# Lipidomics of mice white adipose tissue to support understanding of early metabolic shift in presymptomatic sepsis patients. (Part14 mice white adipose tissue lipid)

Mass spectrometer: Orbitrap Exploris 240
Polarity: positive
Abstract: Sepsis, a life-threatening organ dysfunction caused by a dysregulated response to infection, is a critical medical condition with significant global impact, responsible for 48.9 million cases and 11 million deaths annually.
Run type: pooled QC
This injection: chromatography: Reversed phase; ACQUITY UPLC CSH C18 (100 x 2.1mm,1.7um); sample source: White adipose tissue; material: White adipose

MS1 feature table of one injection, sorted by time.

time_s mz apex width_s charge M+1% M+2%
316 823.147 1.0e6 5 1 79 -
316 743.194 1.0e6 12 - - -
316 523.491 9.6e5 4 1 22 -
316 211.206 8.2e5 5 - - -
317 746.154 5.1e6 5 - - -
317 667.177 1.3e6 6 1 67 -
317 764.106 1.2e6 5 - - -
317 822.146 1.1e6 5 - - -
318 747.153 4.4e6 5 1 48 21
318 788.196 3.1e6 5 - - -
318 764.270 1.4e6 5 - - -
318 380.331 9.3e5 5 - - -
318 764.252 7.9e5 4 - - -
318 745.154 6.1e6 5 - - -
318 789.197 2.7e6 5 - - -
318 674.166 2.4e6 5 1 41 20
318 830.107 6.6e5 6 1 81 -
319 673.167 2.9e6 7 - - -
319 701.560 2.8e6 6 1 44 11
319 738.542 2.3e6 14 1 46 14
319 462.147 2.1e6 5 1 36 21
319 829.106 6.3e5 6 - - -
320 804.553 4.5e6 7 1 50 18
320 730.246 1.4e6 9 1 67 -
320 640.231 6.6e5 5 1 59 -
322 854.569 3.0e6 6 - - -
322 854.209 8.3e5 9 - - -
322 426.430 6.9e5 3 - - -
322 732.244 6.8e5 10 - - -
323 927.251 4.0e6 7 1 85 54
323 926.250 3.8e6 6 - - -
323 704.524 2.2e6 9 - - -
323 910.271 1.4e6 6 1 91 59
324 712.291 8.2e6 6 1 60 44
324 285.010 1.8e6 5 - - -
324 933.126 1.6e6 5 1 78 81
324 610.183 1.5e6 6 - - -
324 429.089 1.3e6 8 - - -
324 711.268 1.2e6 6 - - -
324 359.028 8.7e5 7 - - -
324 500.467 6.6e5 6 - - -
325 968.260 7.1e6 5 1 82 70
325 671.166 6.8e6 5 - - -
325 940.229 6.6e6 6 1 74 77
325 672.165 5.9e6 7 - - -
325 203.086 3.1e6 7 - - -
325 372.102 2.5e6 7 - - -
325 684.256 2.4e6 5 1 43 35
325 697.255 1.8e6 7 - - -
325 855.574 1.8e6 7 - - -
325 835.296 9.8e5 12 - - -
325 227.451 9.0e5 6 - - -
325 373.081 8.9e5 6 - - -
325 445.120 5.7e6 7 1 44 24
325 577.126 4.6e6 5 1 54 38
325 691.172 4.1e6 6 1 47 48
325 671.182 3.9e6 5 - - -
325 672.179 3.9e6 5 1 40 -
325 299.062 3.0e6 7 - - -
325 671.146 2.4e6 6 1 59 -
325 955.242 1.7e6 8 1 88 66
325 954.241 1.7e6 7 - - -
325 373.099 1.6e6 6 - - -
325 519.138 1.5e6 5 - - -
325 675.200 1.3e6 5 1 63 57
325 684.454 1.3e6 5 - - -
325 655.220 1.2e6 6 - - -
325 706.483 1.1e6 5 - - -
325 520.140 8.5e5 5 - - -
326 726.305 3.6e6 7 1 62 48
326 832.295 3.2e6 12 - - -
326 554.175 1.8e6 70 1 58 -
326 268.978 1.7e6 5 - - -
326 715.289 1.7e6 6 - - -
326 308.026 9.7e5 5 - - -
326 225.043 9.3e5 7 - - -
326 430.089 8.7e5 7 - - -
326 239.095 7.1e5 6 - - -
327 834.293 1.8e6 18 - - -
327 759.207 1.2e6 2 - - -
327 685.457 1.0e6 5 - - -
327 797.163 8.9e5 6 - - -
327 919.149 7.2e5 7 - - -
327 820.282 7.1e5 7 - - -
327 611.186 6.9e5 5 - - -
327 626.536 6.6e5 7 - - -
327 1001.269 1.8e6 8 1 90 62
327 1000.267 1.8e6 8 - - -
327 300.062 7.1e5 7 - - -
328 744.260 2.2e6 49 1 76 64
328 667.177 6.6e5 6 - - -
329 730.245 1.1e6 8 1 62 53
330 837.621 6.8e5 6 1 70 -
330 604.494 6.2e5 5 - - -
331 876.560 3.4e6 6 1 53 19
331 754.538 2.7e6 7 1 50 14
331 1029.227 1.6e6 6 1 96 48
331 859.533 9.5e5 5 1 55 -
332 972.164 3.7e6 6 1 94 86
332 1028.227 1.5e6 6 - - -
332 1000.195 9.8e5 6 1 86 77
333 783.110 6.4e6 6 1 69 68
333 741.195 4.0e6 6 - - -
333 742.196 3.1e6 6 1 73 36
333 833.297 2.0e6 18 - - -
333 727.143 1.7e6 5 - - -
333 788.197 1.1e6 5 - - -
333 729.143 1.0e6 6 1 46 34
333 789.198 9.2e5 5 - - -
333 804.227 8.7e6 6 1 73 55
333 767.135 7.7e6 5 1 66 55
333 745.154 7.1e6 5 1 69 57
333 517.903 2.4e6 6 2 61 -
333 728.144 1.3e6 5 - - -
334 712.527 8.5e5 8 1 42 -
335 896.166 1.1e6 8 1 76 62
336 694.481 4.7e6 7 1 44 13
337 788.269 6.2e6 6 1 76 61
337 926.252 3.7e6 7 1 92 85
337 670.505 8.5e5 5 1 49 -
337 930.249 7.8e5 7 1 47 -
338 759.205 7.4e5 5 - - -
340 917.151 2.8e6 6 1 86 85
340 674.165 7.2e5 8 - - -
340 954.243 5.4e6 6 1 91 79
340 830.569 4.6e6 13 1 54 18
340 877.160 4.0e6 6 1 82 64
340 933.127 3.3e6 7 1 80 80
340 640.232 1.2e6 6 1 42 -
340 938.214 9.8e5 7 - - -
340 939.212 9.8e5 8 - - -
340 726.532 7.1e5 5 - - -
341 902.575 2.7e6 7 1 61 18
341 698.499 1.8e6 5 1 48 -
341 1000.268 1.4e6 7 1 96 90
342 754.563 2.5e6 5 1 41 -
342 742.537 8.3e5 7 - - -
342 885.549 6.9e5 6 - - -
343 224.128 9.7e5 37 - - -
343 762.506 6.4e5 8 1 55 -
344 819.282 1.2e6 36 - - -
344 575.370 7.8e5 5 - - -
344 780.554 8.4e6 8 1 51 15
344 554.442 2.5e6 5 1 35 -
344 728.231 1.7e6 7 1 63 45
344 203.086 1.7e6 5 - - -
344 582.473 1.0e6 5 1 35 -
344 878.207 8.6e5 5 - - -
345 864.231 6.2e6 5 - - -
345 202.078 6.1e6 7 1 12 -
345 865.232 5.7e6 5 1 73 35
345 762.543 4.5e6 8 1 47 12
345 687.260 3.2e6 5 1 64 -
345 687.244 2.8e6 6 - - -
345 822.147 2.0e6 6 1 81 64
345 807.264 8.9e5 12 - - -
345 559.397 8.0e5 6 1 40 -
345 713.199 6.9e5 5 - - -
345 712.198 6.7e5 5 - - -
345 818.239 6.5e5 6 - - -
345 850.177 6.4e5 4 - - -
346 801.162 4.3e6 6 - - -
346 802.163 3.6e6 5 1 76 45
346 857.130 1.8e6 5 1 82 85
346 671.157 1.6e6 8 - - -
346 843.153 8.0e5 5 - - -
346 987.216 7.8e5 7 1 95 60
346 707.112 7.7e5 9 1 69 63
346 669.156 2.5e6 10 - - -
346 670.157 1.8e6 9 - - -
346 878.252 1.8e6 6 1 84 69
346 842.153 7.4e5 6 - - -
347 841.153 7.6e5 6 - - -
348 910.219 2.0e6 12 1 83 -
348 708.555 8.4e5 7 - - -
349 917.151 2.9e6 6 1 86 80
349 700.197 8.4e5 8 - - -
349 946.224 6.4e5 7 - - -
349 933.127 3.7e6 7 1 86 93
349 939.210 1.2e6 6 - - -
349 881.159 7.3e5 6 1 44 -
350 954.244 6.7e6 7 1 87 74
350 877.160 2.9e6 6 - - -
350 878.161 2.6e6 6 1 80 54
350 689.561 1.6e6 6 1 43 -
350 850.252 1.3e6 6 1 80 70
350 682.482 9.5e5 6 1 58 -
350 938.211 8.5e5 5 - - -
351 788.269 3.5e6 6 1 74 59
351 927.205 6.4e5 3 - - -
351 519.139 2.0e6 6 1 36 -
351 640.233 1.1e6 5 1 61 40
351 974.257 9.9e5 6 1 43 -
351 225.043 7.7e5 7 - - -
351 836.237 6.9e5 4 - - -
352 355.070 3.4e6 7 1 33 25
352 820.282 8.5e5 20 1 76 -
353 445.120 7.1e6 7 1 40 27
353 647.144 2.6e6 5 1 51 45
353 668.263 2.2e6 5 1 63 -
